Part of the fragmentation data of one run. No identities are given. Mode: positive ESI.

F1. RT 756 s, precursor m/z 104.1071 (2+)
mz | norm. int.
--- | ---
58.066 | 0.10
59.074 | 0.03
60.081 | 0.65
60.447 | 0.03
60.578 | 0.02
61.495 | 0.02
62.162 | 0.04
62.930 | 0.07
62.994 | 0.02
63.184 | 0.03
63.255 | 0.03
64.234 | 0.03
69.883 | 0.03
78.343 | 0.03
84.562 | 0.03
88.403 | 0.02
90.493 | 0.03
104.107 | 1.00

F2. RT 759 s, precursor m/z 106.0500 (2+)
mz | norm. int.
--- | ---
60.045 | 1.00
60.449 | 0.02
62.127 | 0.02
64.928 | 0.02
65.527 | 0.02
69.881 | 0.02
78.345 | 0.03
84.559 | 0.02
88.040 | 0.09

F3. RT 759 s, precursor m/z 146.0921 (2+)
mz | norm. int.
--- | ---
59.052 | 0.02
60.056 | 0.10
60.081 | 0.56
61.231 | 0.03
62.126 | 0.03
69.034 | 0.04
69.884 | 0.03
73.501 | 0.02
78.344 | 0.03
78.377 | 0.02
84.561 | 0.04
86.060 | 0.24
87.045 | 1.00
88.445 | 0.02
104.071 | 0.05
128.082 | 0.03
129.065 | 0.02
146.092 | 0.21

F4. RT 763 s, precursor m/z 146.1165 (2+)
mz | norm. int.
--- | ---
60.056 | 0.29
60.081 | 0.16
62.125 | 0.04
63.117 | 0.03
69.034 | 0.14
78.314 | 0.03
78.342 | 0.05
82.131 | 0.04
83.062 | 0.03
83.372 | 0.03
84.557 | 0.04
86.060 | 0.67
87.045 | 1.00
101.475 | 0.03
104.071 | 0.13
111.056 | 0.08
128.082 | 0.11
146.117 | 0.11

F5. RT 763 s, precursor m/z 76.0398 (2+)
mz | norm. int.
--- | ---
56.170 | 0.14
61.099 | 0.15
62.126 | 0.16
62.366 | 0.14
62.843 | 0.15
62.978 | 0.13
64.092 | 0.18
69.802 | 0.14
69.882 | 0.15
76.040 | 1.00
78.347 | 0.24
82.334 | 0.18
83.162 | 0.18
83.382 | 0.14
84.560 | 0.25
86.600 | 0.14
88.445 | 0.23
93.399 | 0.14

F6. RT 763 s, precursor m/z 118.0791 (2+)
mz | norm. int.
--- | ---
55.030 | 0.25
59.053 | 0.14
60.057 | 0.35
62.126 | 0.12
72.056 | 1.00
73.040 | 0.24
76.040 | 0.61
78.314 | 0.10
78.348 | 0.14
84.562 | 0.17
87.045 | 0.28
88.446 | 0.16
89.068 | 0.67
100.056 | 0.35
100.076 | 0.17
100.627 | 0.10
101.035 | 0.44
118.079 | 0.91

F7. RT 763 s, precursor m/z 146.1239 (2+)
mz | norm. int.
--- | ---
60.056 | 0.27
60.081 | 0.13
69.034 | 0.13
83.061 | 0.03
86.060 | 0.79
87.044 | 1.00
104.071 | 0.16
111.055 | 0.10
128.082 | 0.12
129.066 | 0.03

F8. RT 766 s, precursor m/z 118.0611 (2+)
mz | norm. int.
--- | ---
55.030 | 0.23
60.057 | 0.04
62.569 | 0.03
72.056 | 1.00
73.040 | 0.25
76.040 | 0.76
87.044 | 0.03
89.068 | 0.09
100.056 | 0.05
101.035 | 0.35
118.061 | 0.44

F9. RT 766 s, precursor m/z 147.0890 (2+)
mz | norm. int.
--- | ---
60.056 | 0.31
60.081 | 0.07
61.085 | 0.06
69.034 | 0.09
69.880 | 0.06
70.037 | 0.15
78.345 | 0.09
84.045 | 0.29
86.061 | 0.34
87.045 | 0.52
87.064 | 0.77
88.048 | 1.00
105.074 | 0.14
112.059 | 0.14
129.085 | 0.16
130.050 | 0.06
133.971 | 0.06
157.235 | 0.06

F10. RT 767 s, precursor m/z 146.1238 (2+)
mz | norm. int.
--- | ---
59.933 | 0.04
60.056 | 0.35
60.082 | 0.06
61.232 | 0.05
62.126 | 0.05
63.532 | 0.04
66.858 | 0.03
67.311 | 0.04
69.034 | 0.14
84.561 | 0.06
86.061 | 0.87
87.045 | 1.00
87.269 | 0.04
88.445 | 0.04
104.071 | 0.16
111.055 | 0.13
128.082 | 0.12
129.066 | 0.04

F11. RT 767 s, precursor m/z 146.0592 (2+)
mz | norm. int.
--- | ---
56.050 | 0.05
59.429 | 0.04
60.056 | 0.33
60.319 | 0.04
60.448 | 0.07
62.125 | 0.05
64.804 | 0.03
69.034 | 0.17
69.883 | 0.05
78.347 | 0.04
83.061 | 0.05
84.562 | 0.04
86.061 | 0.87
87.045 | 1.00
100.631 | 0.04
104.071 | 0.16
111.056 | 0.10
128.082 | 0.11

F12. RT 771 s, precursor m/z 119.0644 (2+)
mz | norm. int.
--- | ---
60.449 | 0.43
60.707 | 0.33
61.098 | 0.39
61.362 | 0.41
62.127 | 0.46
63.116 | 0.34
69.884 | 0.32
72.056 | 0.82
73.053 | 0.57
73.060 | 0.98
76.040 | 1.00
77.043 | 0.86
78.347 | 0.53
84.558 | 0.42
96.186 | 0.33
100.633 | 0.34
102.038 | 0.59
119.065 | 0.94

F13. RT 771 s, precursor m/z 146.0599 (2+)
mz | norm. int.
--- | ---
60.056 | 0.34
60.319 | 0.05
61.362 | 0.04
61.495 | 0.05
62.296 | 0.04
63.811 | 0.05
69.034 | 0.16
69.881 | 0.07
78.346 | 0.06
84.558 | 0.05
86.061 | 0.94
87.045 | 1.00
89.438 | 0.05
90.966 | 0.04
104.071 | 0.16
111.055 | 0.13
128.082 | 0.15
133.973 | 0.06

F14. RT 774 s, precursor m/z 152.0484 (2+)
mz | norm. int.
--- | ---
57.106 | 0.19
58.556 | 0.19
59.049 | 0.73
62.126 | 0.20
63.812 | 0.29
64.091 | 0.21
64.517 | 0.20
66.008 | 0.17
78.343 | 0.19
78.348 | 0.26
84.560 | 0.26
86.072 | 0.43
87.080 | 1.00
91.208 | 0.20
100.749 | 0.20
119.069 | 0.26
125.126 | 0.17
152.049 | 0.47

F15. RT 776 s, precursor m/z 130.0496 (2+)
mz | norm. int.
--- | ---
56.050 | 0.12
56.989 | 0.03
59.554 | 0.03
60.448 | 0.04
61.894 | 0.04
62.126 | 0.05
62.979 | 0.04
63.116 | 0.04
64.804 | 0.03
69.011 | 0.03
69.884 | 0.04
78.347 | 0.05
79.338 | 0.04
84.045 | 1.00
84.559 | 0.05
85.029 | 0.05
92.170 | 0.04
130.050 | 0.13

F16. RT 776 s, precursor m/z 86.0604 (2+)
mz | norm. int.
--- | ---
60.706 | 0.08
60.837 | 0.09
62.125 | 0.08
69.034 | 0.12
69.882 | 0.11
78.345 | 0.11
86.060 | 1.00
88.400 | 0.08
88.448 | 0.08
91.932 | 0.09
94.903 | 0.08
95.492 | 0.07
99.378 | 0.07
100.633 | 0.10

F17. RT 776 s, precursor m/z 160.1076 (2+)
mz | norm. int.
--- | ---
53.039 | 0.02
55.055 | 0.78
58.066 | 0.08
59.050 | 0.20
60.081 | 1.00
60.706 | 0.03
61.628 | 0.03
62.126 | 0.03
78.348 | 0.04
83.050 | 0.16
84.560 | 0.02
88.446 | 0.03
100.076 | 0.04
101.060 | 0.76
133.978 | 0.03
157.235 | 0.02
158.510 | 0.02
160.108 | 0.14

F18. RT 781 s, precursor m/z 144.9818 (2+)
mz | norm. int.
--- | ---
56.458 | 0.11
58.928 | 0.12
61.494 | 0.15
62.126 | 0.12
62.930 | 1.00
62.978 | 0.13
67.311 | 0.12
69.329 | 0.12
69.883 | 0.16
78.315 | 0.13
78.345 | 0.11
84.561 | 0.20
98.566 | 0.11
100.632 | 0.14
114.265 | 0.11
121.966 | 0.88
157.234 | 0.13
162.025 | 0.11

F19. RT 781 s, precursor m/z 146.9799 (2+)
mz | norm. int.
--- | ---
62.028 | 0.26
62.126 | 0.40
62.568 | 0.37
63.047 | 0.27
63.811 | 0.31
64.802 | 0.29
64.928 | 0.63
67.010 | 0.26
69.034 | 0.29
69.907 | 0.30
78.344 | 0.45
78.376 | 0.26
84.045 | 1.00
87.063 | 0.25
88.444 | 0.47
123.964 | 0.79
130.050 | 0.35
133.974 | 0.38

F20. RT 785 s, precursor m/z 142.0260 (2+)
mz | norm. int.
--- | ---
59.052 | 0.54
61.229 | 0.83
61.232 | 1.00
61.627 | 0.59
61.759 | 0.64
62.128 | 0.71
62.297 | 0.70
62.432 | 0.72
63.772 | 0.63
69.883 | 0.95
78.316 | 0.79
78.347 | 0.75
78.377 | 0.74
84.564 | 0.74
121.765 | 0.57
131.240 | 0.66
149.048 | 0.53

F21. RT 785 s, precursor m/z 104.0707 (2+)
mz | norm. int.
--- | ---
58.066 | 0.03
62.125 | 0.02
62.930 | 0.04
68.050 | 0.03
69.034 | 0.58
78.347 | 0.02
86.061 | 0.27
87.045 | 1.00
104.071 | 0.03

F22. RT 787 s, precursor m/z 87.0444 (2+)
mz | norm. int.
--- | ---
56.518 | 0.01
60.320 | 0.01
61.496 | 0.01
61.761 | 0.01
62.004 | 0.01
62.128 | 0.01
62.298 | 0.01
64.233 | 0.01
69.034 | 0.02
69.053 | 0.01
69.884 | 0.01
70.037 | 0.17
78.349 | 0.01
82.541 | 0.01
84.563 | 0.01
87.045 | 1.00
89.090 | 0.01
100.635 | 0.02

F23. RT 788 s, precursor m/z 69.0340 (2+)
mz | norm. int.
--- | ---
53.003 | 0.05
59.051 | 0.02
60.062 | 0.02
60.640 | 0.02
61.895 | 0.02
62.005 | 0.02
62.127 | 0.02
62.432 | 0.02
63.743 | 0.02
63.881 | 0.02
64.375 | 0.02
69.034 | 1.00
77.246 | 0.02
78.345 | 0.03
82.010 | 0.02
84.563 | 0.02
86.825 | 0.02
88.444 | 0.03

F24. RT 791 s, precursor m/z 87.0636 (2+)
mz | norm. int.
--- | ---
59.302 | 0.07
62.005 | 0.06
62.130 | 0.06
63.255 | 0.05
65.962 | 0.04
68.777 | 0.05
69.034 | 0.13
69.053 | 0.06
69.882 | 0.06
70.037 | 1.00
72.041 | 0.04
78.315 | 0.04
78.347 | 0.10
80.023 | 0.05
81.521 | 0.05
83.790 | 0.05
84.562 | 0.09
100.633 | 0.06

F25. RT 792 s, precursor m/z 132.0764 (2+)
mz | norm. int.
--- | ---
60.577 | 0.05
61.099 | 0.05
61.894 | 0.04
62.128 | 0.05
62.570 | 0.04
63.951 | 0.05
69.883 | 0.06
78.349 | 0.07
78.375 | 0.05
84.565 | 0.05
84.641 | 0.05
86.601 | 0.04
87.056 | 0.05
88.446 | 0.10
90.055 | 1.00
100.629 | 0.05
115.523 | 0.06
132.077 | 0.40

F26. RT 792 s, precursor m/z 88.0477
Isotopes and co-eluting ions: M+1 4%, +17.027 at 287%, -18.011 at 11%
mz | norm. int.
--- | ---
62.006 | 0.06
70.066 | 0.05
71.038 | 0.18
88.048 | 1.00

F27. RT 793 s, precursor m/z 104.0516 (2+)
mz | norm. int.
--- | ---
68.050 | 0.04
69.034 | 0.60
86.061 | 0.26
87.045 | 1.00

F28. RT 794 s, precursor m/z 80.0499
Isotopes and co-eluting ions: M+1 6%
mz | norm. int.
--- | ---
56.929 | 0.39
64.093 | 0.67
69.883 | 0.56
69.891 | 0.38
80.050 | 1.00

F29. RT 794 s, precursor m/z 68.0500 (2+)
mz | norm. int.
--- | ---
51.325 | 0.01
55.944 | 0.01
58.311 | 0.01
58.431 | 0.01
60.708 | 0.01
61.627 | 0.01
62.005 | 0.01
62.129 | 0.01
68.050 | 1.00
69.882 | 0.01
78.343 | 0.01
78.348 | 0.01
84.563 | 0.01

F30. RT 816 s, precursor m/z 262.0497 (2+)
mz | norm. int.
--- | ---
56.050 | 0.07
59.175 | 0.03
59.366 | 0.03
60.081 | 0.16
61.895 | 0.03
62.127 | 0.04
71.073 | 0.19
78.344 | 0.04
84.565 | 0.04
86.097 | 0.48
88.445 | 0.03
96.995 | 0.07
176.961 | 0.53
184.966 | 0.14
202.977 | 0.53
216.749 | 0.06
244.039 | 0.11
262.050 | 1.00

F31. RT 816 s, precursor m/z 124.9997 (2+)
mz | norm. int.
--- | ---
57.463 | 0.23
58.680 | 0.20
61.230 | 0.36
61.627 | 0.21
61.762 | 0.22
62.433 | 0.23
66.409 | 0.23
66.859 | 0.26
69.883 | 0.27
78.345 | 0.31
84.561 | 0.22
84.566 | 0.28
88.442 | 0.29
88.447 | 0.25
98.985 | 1.00
100.631 | 0.28
125.000 | 0.62
136.886 | 0.19

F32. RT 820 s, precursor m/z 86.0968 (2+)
mz | norm. int.
--- | ---
56.050 | 0.08
58.066 | 0.04
60.449 | 0.03
61.100 | 0.03
61.232 | 0.03
61.496 | 0.03
62.129 | 0.03
62.297 | 0.04
62.696 | 0.03
62.841 | 0.04
68.050 | 0.06
69.034 | 1.00
71.074 | 0.25
78.342 | 0.04
84.563 | 0.05
86.097 | 0.19
92.660 | 0.03
100.630 | 0.03

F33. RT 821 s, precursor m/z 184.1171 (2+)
mz | norm. int.
--- | ---
56.050 | 0.06
58.066 | 0.03
59.074 | 0.02
60.081 | 0.30
69.884 | 0.02
71.074 | 0.27
78.346 | 0.03
78.378 | 0.02
86.097 | 1.00
98.985 | 0.40
104.107 | 0.05
125.000 | 0.47

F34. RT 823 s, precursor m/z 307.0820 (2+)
mz | norm. int.
--- | ---
59.935 | 0.18
62.129 | 0.19
62.162 | 0.15
62.567 | 0.16
62.570 | 0.21
64.093 | 0.17
76.040 | 0.21
78.315 | 0.15
78.343 | 0.16
84.045 | 1.00
84.396 | 0.15
84.564 | 0.21
88.445 | 0.16
130.049 | 0.44
185.036 | 0.15
215.213 | 0.18
215.237 | 0.36
231.043 | 0.15

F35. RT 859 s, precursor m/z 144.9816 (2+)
mz | norm. int.
--- | ---
54.917 | 0.17
60.384 | 0.20
60.838 | 0.31
61.760 | 0.19
62.298 | 0.19
62.434 | 0.17
62.706 | 0.26
62.744 | 0.17
62.930 | 0.96
63.254 | 0.18
63.532 | 0.23
78.346 | 0.24
84.565 | 0.19
88.446 | 0.34
100.633 | 0.21
115.522 | 0.19
121.966 | 1.00
133.978 | 0.18

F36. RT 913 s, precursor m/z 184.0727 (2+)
mz | norm. int.
--- | ---
53.064 | 0.05
59.367 | 0.05
60.081 | 0.13
62.130 | 0.06
64.804 | 0.06
69.858 | 0.05
71.074 | 0.12
78.315 | 0.05
78.349 | 0.07
78.378 | 0.05
84.565 | 0.05
86.097 | 0.54
88.448 | 0.07
98.985 | 0.17
115.523 | 0.07
125.000 | 0.26
133.979 | 0.07
184.073 | 1.00

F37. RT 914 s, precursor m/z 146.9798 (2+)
mz | norm. int.
--- | ---
59.051 | 0.31
61.495 | 0.33
62.132 | 0.29
62.979 | 0.31
64.928 | 1.00
66.000 | 0.26
69.034 | 0.65
69.881 | 0.35
78.342 | 0.28
78.347 | 0.40
81.925 | 0.29
83.372 | 0.29
84.567 | 0.42
88.445 | 0.44
92.413 | 0.26
100.636 | 0.31
123.964 | 0.60
133.975 | 0.38

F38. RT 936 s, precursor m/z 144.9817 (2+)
mz | norm. int.
--- | ---
56.752 | 0.16
59.177 | 0.17
60.708 | 0.20
60.969 | 0.17
61.494 | 0.16
62.014 | 0.17
62.131 | 0.24
62.433 | 0.17
62.930 | 1.00
63.255 | 0.20
64.517 | 0.17
70.452 | 0.17
78.345 | 0.24
84.566 | 0.23
84.571 | 0.19
100.631 | 0.17
121.966 | 0.72
133.971 | 0.16

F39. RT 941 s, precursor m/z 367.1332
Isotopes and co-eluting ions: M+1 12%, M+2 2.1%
mz | norm. int.
--- | ---
64.019 | 0.13
69.883 | 0.18
69.908 | 0.15
133.975 | 0.17
179.173 | 0.12
195.961 | 0.15
212.159 | 1.00
302.933 | 0.26

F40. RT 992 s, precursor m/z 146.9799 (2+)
mz | norm. int.
--- | ---
56.986 | 0.32
59.428 | 0.28
60.448 | 0.63
60.578 | 0.26
61.628 | 0.49
62.162 | 0.27
63.117 | 0.33
64.804 | 0.37
64.928 | 1.00
69.034 | 0.67
69.884 | 0.41
71.437 | 0.26
76.799 | 0.26
78.346 | 0.36
78.350 | 0.33
79.535 | 0.27
84.569 | 0.42
123.964 | 0.63

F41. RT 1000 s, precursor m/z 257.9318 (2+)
mz | norm. int.
--- | ---
57.105 | 0.35
60.319 | 0.38
60.707 | 0.39
61.496 | 0.32
63.255 | 0.36
64.233 | 0.40
69.884 | 0.36
78.345 | 0.35
78.349 | 0.51
82.130 | 0.32
84.406 | 0.33
84.573 | 0.51
88.446 | 0.32
100.634 | 0.37
116.594 | 0.31
157.245 | 0.35
213.015 | 1.00
213.041 | 0.89

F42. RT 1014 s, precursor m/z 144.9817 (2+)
mz | norm. int.
--- | ---
56.869 | 0.11
60.059 | 0.12
60.578 | 0.13
60.660 | 0.11
60.706 | 0.18
61.628 | 0.14
62.773 | 0.12
62.930 | 0.86
64.517 | 0.17
69.883 | 0.19
73.920 | 0.11
78.345 | 0.12
78.349 | 0.14
80.618 | 0.11
84.575 | 0.22
88.447 | 0.19
108.853 | 0.12
121.966 | 1.00

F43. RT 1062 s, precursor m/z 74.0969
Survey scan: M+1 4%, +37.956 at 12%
mz | norm. int.
--- | ---
50.020 | 0.03
53.123 | 0.04
57.046 | 0.08
60.448 | 0.04
60.967 | 0.04
61.494 | 0.06
62.135 | 0.04
62.299 | 0.04
62.721 | 0.04
63.186 | 0.03
63.531 | 0.05
63.592 | 0.03
65.237 | 0.05
69.886 | 0.04
70.290 | 0.03
74.097 | 1.00

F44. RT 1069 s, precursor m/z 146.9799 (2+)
mz | norm. int.
--- | ---
60.577 | 0.31
62.136 | 0.33
63.670 | 0.31
64.519 | 0.36
64.928 | 0.84
69.034 | 0.71
69.884 | 0.51
77.243 | 0.37
78.317 | 0.31
78.348 | 0.49
84.575 | 0.50
86.600 | 0.29
88.449 | 0.43
115.525 | 0.27
123.964 | 1.00
134.333 | 0.32
157.245 | 0.33
165.021 | 0.35

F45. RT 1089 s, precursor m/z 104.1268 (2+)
mz | norm. int.
--- | ---
58.066 | 0.16
59.074 | 0.04
60.081 | 1.00

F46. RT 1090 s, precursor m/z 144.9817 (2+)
mz | norm. int.
--- | ---
55.534 | 0.14
60.319 | 0.14
61.098 | 0.18
61.894 | 0.14
62.139 | 0.15
62.297 | 0.19
62.843 | 0.16
62.930 | 1.00
63.811 | 0.24
64.092 | 0.17
78.346 | 0.19
78.351 | 0.14
81.115 | 0.15
84.577 | 0.29
88.446 | 0.19
100.631 | 0.23
121.966 | 0.90
155.664 | 0.14

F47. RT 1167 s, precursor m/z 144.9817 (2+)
mz | norm. int.
--- | ---
52.908 | 0.17
60.707 | 0.17
61.362 | 0.34
62.019 | 0.24
62.141 | 0.22
62.569 | 0.23
62.700 | 0.17
62.930 | 1.00
63.393 | 0.22
63.810 | 0.15
64.091 | 0.20
66.042 | 0.17
78.321 | 0.21
78.349 | 0.27
92.414 | 0.16
108.676 | 0.15
121.966 | 0.88
157.239 | 0.20

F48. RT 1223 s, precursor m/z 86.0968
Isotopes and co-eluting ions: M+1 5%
mz | norm. int.
--- | ---
62.023 | 0.01
69.071 | 0.12
69.885 | 0.02
86.097 | 1.00

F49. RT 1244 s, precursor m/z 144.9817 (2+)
mz | norm. int.
--- | ---
59.052 | 0.16
60.706 | 0.26
60.967 | 0.16
62.023 | 0.16
62.145 | 0.18
62.164 | 0.16
62.930 | 1.00
67.160 | 0.18
78.346 | 0.31
84.585 | 0.29
88.447 | 0.23
89.785 | 0.18
100.634 | 0.17
104.403 | 0.17
121.966 | 0.88
133.984 | 0.16
147.005 | 0.19
150.690 | 0.16

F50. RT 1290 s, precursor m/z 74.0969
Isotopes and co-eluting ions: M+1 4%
mz | norm. int.
--- | ---
58.102 | 0.02
60.707 | 0.03
61.493 | 0.03
61.497 | 0.03
61.628 | 0.03
62.144 | 0.03
62.722 | 0.02
63.532 | 0.03
64.518 | 0.03
69.885 | 0.05
74.097 | 1.00

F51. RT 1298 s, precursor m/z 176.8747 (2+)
mz | norm. int.
--- | ---
58.804 | 0.11
59.935 | 0.12
60.449 | 0.11
60.707 | 0.15
61.362 | 0.13
61.628 | 0.12
62.027 | 0.15
62.146 | 0.16
65.962 | 0.10
69.884 | 0.16
78.318 | 0.11
78.350 | 0.18
84.002 | 0.11
84.589 | 0.16
100.636 | 0.11
133.979 | 0.15
154.836 | 0.10
176.875 | 1.00

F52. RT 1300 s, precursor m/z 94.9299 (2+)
mz | norm. int.
--- | ---
53.852 | 0.24
59.303 | 0.26
60.708 | 0.25
61.362 | 0.32
61.627 | 0.43
62.146 | 0.29
63.394 | 0.24
65.235 | 0.30
66.708 | 0.26
67.309 | 0.28
67.616 | 0.26
69.234 | 0.22
69.885 | 0.32
69.911 | 0.27
78.347 | 0.35
84.536 | 0.23
94.930 | 1.00
100.634 | 0.28

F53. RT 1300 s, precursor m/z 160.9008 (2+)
mz | norm. int.
--- | ---
60.319 | 0.27
60.447 | 0.30
61.230 | 0.34
61.361 | 0.24
61.496 | 0.26
62.146 | 0.33
62.297 | 0.33
62.843 | 0.33
63.812 | 0.26
66.858 | 0.28
69.884 | 0.27
78.348 | 0.28
82.335 | 0.28
83.075 | 0.21
84.585 | 0.28
88.447 | 0.25
144.525 | 0.23
160.902 | 1.00

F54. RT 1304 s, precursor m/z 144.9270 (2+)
mz | norm. int.
--- | ---
60.062 | 0.19
60.447 | 0.23
61.495 | 0.15
61.895 | 0.18
62.146 | 0.21
62.930 | 1.00
65.526 | 0.16
78.347 | 0.15
84.588 | 0.17
86.823 | 0.21
87.268 | 0.16
92.609 | 0.16
100.632 | 0.19
115.524 | 0.18
121.966 | 0.96
144.927 | 0.28
157.241 | 0.15
158.227 | 0.15

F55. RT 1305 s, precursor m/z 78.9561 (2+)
mz | norm. int.
--- | ---
52.121 | 0.33
59.052 | 0.45
60.255 | 0.41
60.707 | 0.61
62.299 | 0.38
62.842 | 0.38
64.233 | 0.46
66.411 | 0.40
69.884 | 0.52
78.956 | 1.00
84.004 | 0.43
84.587 | 0.86
88.450 | 0.44

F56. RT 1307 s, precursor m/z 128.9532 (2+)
mz | norm. int.
--- | ---
60.968 | 0.14
61.895 | 0.11
62.146 | 0.13
62.570 | 0.11
62.701 | 0.10
62.982 | 0.68
69.646 | 0.11
69.885 | 0.11
78.348 | 0.16
78.377 | 0.11
82.130 | 0.10
84.585 | 0.12
87.943 | 0.10
88.401 | 0.13
88.447 | 0.10
93.151 | 0.10
128.954 | 1.00
133.980 | 0.10

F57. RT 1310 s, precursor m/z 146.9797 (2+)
mz | norm. int.
--- | ---
52.441 | 0.37
58.558 | 0.36
62.147 | 0.39
62.162 | 0.46
62.701 | 0.43
63.254 | 0.54
63.810 | 0.49
64.928 | 1.00
65.818 | 0.34
67.617 | 0.37
69.034 | 0.48
69.885 | 0.49
78.346 | 0.42
88.449 | 0.50
118.448 | 0.38
121.604 | 0.35
123.965 | 0.64
133.982 | 0.40

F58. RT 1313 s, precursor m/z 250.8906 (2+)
mz | norm. int.
--- | ---
56.869 | 0.04
60.576 | 0.04
61.628 | 0.05
62.144 | 0.05
63.255 | 0.05
63.811 | 0.04
69.883 | 0.04
78.350 | 0.06
83.791 | 0.05
84.587 | 0.05
88.448 | 0.05
90.491 | 0.03
91.686 | 0.05
111.083 | 0.04
112.950 | 0.04
128.953 | 0.05
144.927 | 1.00
215.273 | 0.10

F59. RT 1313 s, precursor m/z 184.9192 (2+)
mz | norm. int.
--- | ---
62.744 | 0.23
63.812 | 0.25
64.092 | 0.22
67.008 | 0.27
69.885 | 0.43
69.910 | 0.23
73.736 | 0.21
78.349 | 0.44
82.747 | 0.24
83.791 | 0.25
84.586 | 0.34
88.448 | 0.38
100.633 | 0.31
115.522 | 0.26
128.954 | 0.28
144.927 | 1.00
145.556 | 0.22
201.483 | 0.22

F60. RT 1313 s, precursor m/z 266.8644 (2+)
mz | norm. int.
--- | ---
60.192 | 0.07
60.706 | 0.10
60.709 | 0.09
61.495 | 0.10
62.144 | 0.15
62.568 | 0.09
69.885 | 0.18
78.350 | 0.11
84.587 | 0.15
86.603 | 0.08
88.447 | 0.11
91.206 | 0.07
91.686 | 0.11
133.984 | 0.09
144.927 | 0.27
160.901 | 1.00
167.605 | 0.07
214.411 | 0.30

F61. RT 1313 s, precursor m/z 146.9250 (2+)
mz | norm. int.
--- | ---
60.967 | 0.61
61.495 | 0.65
62.026 | 0.64
62.909 | 0.58
64.519 | 0.51
64.928 | 0.90
65.818 | 0.58
67.614 | 0.51
69.034 | 0.64
78.347 | 0.97
84.694 | 0.75
88.400 | 0.50
89.089 | 0.47
105.351 | 0.52
123.964 | 1.00
133.979 | 0.72
146.925 | 0.63
157.237 | 0.51

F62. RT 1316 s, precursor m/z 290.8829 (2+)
mz | norm. int.
--- | ---
58.803 | 0.10
59.300 | 0.08
60.706 | 0.08
61.760 | 0.09
62.700 | 0.08
63.048 | 0.09
64.660 | 0.08
69.884 | 0.10
78.317 | 0.07
78.350 | 0.08
84.589 | 0.11
88.447 | 0.13
92.276 | 0.08
115.522 | 0.11
144.927 | 1.00
212.383 | 0.48
301.173 | 0.08
302.947 | 0.14

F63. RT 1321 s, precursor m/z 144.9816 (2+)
mz | norm. int.
--- | ---
58.189 | 0.19
60.319 | 0.22
61.230 | 0.60
61.760 | 0.18
62.145 | 0.30
62.930 | 0.88
63.116 | 0.28
64.093 | 0.19
69.885 | 0.35
73.473 | 0.24
78.350 | 0.32
84.586 | 0.42
88.446 | 0.23
89.205 | 0.23
90.022 | 0.20
100.634 | 0.32
115.525 | 0.23
121.966 | 1.00

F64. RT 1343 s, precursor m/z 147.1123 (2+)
mz | norm. int.
--- | ---
54.382 | 0.25
58.803 | 0.25
61.231 | 0.66
62.027 | 0.33
62.147 | 0.30
62.297 | 0.30
62.703 | 0.31
63.810 | 0.24
69.034 | 0.30
69.883 | 0.27
69.887 | 0.28
70.663 | 0.22
78.348 | 0.27
78.380 | 0.25
84.005 | 0.25
84.081 | 1.00
92.653 | 0.24
133.979 | 0.29

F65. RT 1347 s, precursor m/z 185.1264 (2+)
mz | norm. int.
--- | ---
61.230 | 0.11
62.145 | 0.12
62.164 | 0.10
62.434 | 0.09
63.394 | 0.09
63.532 | 0.08
63.809 | 0.10
64.051 | 0.62
75.076 | 1.00
78.344 | 0.14
81.114 | 0.08
84.590 | 0.09
88.444 | 0.10
88.449 | 0.08
122.084 | 0.22
138.105 | 0.15
167.103 | 0.09
185.127 | 0.51

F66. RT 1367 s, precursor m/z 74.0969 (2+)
mz | norm. int.
--- | ---
55.481 | 0.02
59.427 | 0.02
59.680 | 0.02
60.446 | 0.02
60.449 | 0.03
61.894 | 0.02
62.163 | 0.03
62.701 | 0.02
63.117 | 0.02
63.184 | 0.02
63.531 | 0.02
64.803 | 0.02
69.013 | 0.03
74.097 | 1.00
79.535 | 0.02
83.162 | 0.02
84.590 | 0.03
88.448 | 0.03

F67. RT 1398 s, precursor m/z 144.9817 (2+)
mz | norm. int.
--- | ---
57.946 | 0.17
59.302 | 0.19
60.190 | 0.16
62.150 | 0.17
62.162 | 0.18
62.930 | 1.00
63.254 | 0.18
64.092 | 0.16
66.858 | 0.17
69.860 | 0.16
78.347 | 0.25
84.592 | 0.26
87.790 | 0.15
88.451 | 0.28
115.522 | 0.24
115.531 | 0.18
121.966 | 0.86
133.984 | 0.22

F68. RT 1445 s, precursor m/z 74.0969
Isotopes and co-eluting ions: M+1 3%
mz | norm. int.
--- | ---
55.822 | 0.02
59.933 | 0.02
60.446 | 0.02
60.771 | 0.02
61.893 | 0.03
62.151 | 0.02
63.811 | 0.02
69.886 | 0.02
74.097 | 1.00

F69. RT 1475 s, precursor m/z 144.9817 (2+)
mz | norm. int.
--- | ---
57.271 | 0.16
61.228 | 0.19
61.231 | 0.31
61.759 | 0.17
62.029 | 0.26
62.149 | 0.31
62.636 | 0.17
62.930 | 0.96
63.117 | 0.20
69.889 | 0.21
78.320 | 0.19
78.350 | 0.28
84.591 | 0.28
88.451 | 0.21
100.640 | 0.22
121.966 | 1.00
133.982 | 0.25
157.247 | 0.18

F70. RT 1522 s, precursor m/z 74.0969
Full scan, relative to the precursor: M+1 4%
mz | norm. int.
--- | ---
60.837 | 0.02
62.702 | 0.01
63.254 | 0.02
63.671 | 0.02
69.886 | 0.03
74.097 | 1.00

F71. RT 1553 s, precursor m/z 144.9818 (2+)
mz | norm. int.
--- | ---
54.805 | 0.20
59.302 | 0.19
60.968 | 0.28
62.030 | 0.18
62.153 | 0.22
62.162 | 0.20
62.930 | 0.97
63.254 | 0.18
69.884 | 0.32
76.890 | 0.19
78.348 | 0.40
84.597 | 0.27
88.447 | 0.31
100.633 | 0.25
115.521 | 0.25
121.071 | 0.18
121.966 | 1.00
133.976 | 0.20

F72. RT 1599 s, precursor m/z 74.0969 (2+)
mz | norm. int.
--- | ---
58.433 | 0.01
58.681 | 0.01
59.682 | 0.01
60.447 | 0.02
61.099 | 0.02
61.230 | 0.01
61.496 | 0.02
62.298 | 0.02
62.841 | 0.01
66.838 | 0.01
66.857 | 0.01
67.310 | 0.01
74.097 | 1.00
78.351 | 0.02
84.600 | 0.02
84.605 | 0.01
88.450 | 0.02
89.783 | 0.01

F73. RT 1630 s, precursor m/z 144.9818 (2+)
mz | norm. int.
--- | ---
58.311 | 0.28
60.838 | 0.43
61.558 | 0.25
61.626 | 0.41
62.157 | 0.31
62.432 | 0.24
62.636 | 0.28
62.930 | 1.00
65.235 | 0.30
69.886 | 0.30
78.352 | 0.37
84.602 | 0.32
88.450 | 0.37
90.019 | 0.24
97.497 | 0.26
115.527 | 0.27
121.966 | 0.95
133.991 | 0.25

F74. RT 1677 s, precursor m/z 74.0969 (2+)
mz | norm. int.
--- | ---
58.188 | 0.02
58.803 | 0.02
61.099 | 0.02
61.229 | 0.04
61.233 | 0.02
61.961 | 0.01
62.030 | 0.01
62.157 | 0.02
62.297 | 0.01
62.704 | 0.02
63.394 | 0.02
69.889 | 0.02
69.963 | 0.02
74.097 | 1.00
78.352 | 0.02
82.131 | 0.02
84.604 | 0.02
88.861 | 0.01

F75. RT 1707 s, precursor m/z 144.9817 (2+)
mz | norm. int.
--- | ---
60.447 | 0.26
60.577 | 0.25
61.761 | 0.25
61.895 | 0.24
62.037 | 0.23
62.163 | 0.31
62.569 | 0.27
62.930 | 1.00
63.810 | 0.25
64.517 | 0.27
64.947 | 0.29
69.888 | 0.24
78.351 | 0.43
84.606 | 0.27
88.449 | 0.38
91.686 | 0.27
121.966 | 0.80
133.983 | 0.29

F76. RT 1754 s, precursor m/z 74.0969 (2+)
mz | norm. int.
--- | ---
58.556 | 0.02
58.990 | 0.02
59.303 | 0.02
60.000 | 0.02
60.062 | 0.02
61.693 | 0.02
62.163 | 0.03
62.723 | 0.02
63.253 | 0.02
63.257 | 0.02
63.810 | 0.02
69.860 | 0.02
74.097 | 1.00
78.351 | 0.03
83.792 | 0.02
84.607 | 0.02
88.446 | 0.02
89.205 | 0.01

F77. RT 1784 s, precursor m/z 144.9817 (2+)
mz | norm. int.
--- | ---
56.169 | 0.27
57.825 | 0.32
58.804 | 0.30
60.062 | 0.27
61.894 | 0.29
62.841 | 0.28
62.930 | 1.00
64.947 | 0.29
67.312 | 0.30
69.887 | 0.49
78.349 | 0.45
78.353 | 0.30
84.607 | 0.46
87.945 | 0.28
88.451 | 0.30
111.756 | 0.26
121.966 | 0.88
133.983 | 0.39

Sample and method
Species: Mus musculus
Instrument: Thermo Q Exactive Orbitrap
Health: oxygen-induced retinopathy
Treatment: vehicle (PBS)
Material: retina
Time: postnatal day 17
Strain: C57BL/6J
This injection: sample source: Retina
Project: Exogenous L-serine supply protects against retinopathy of prematurity in a murine model
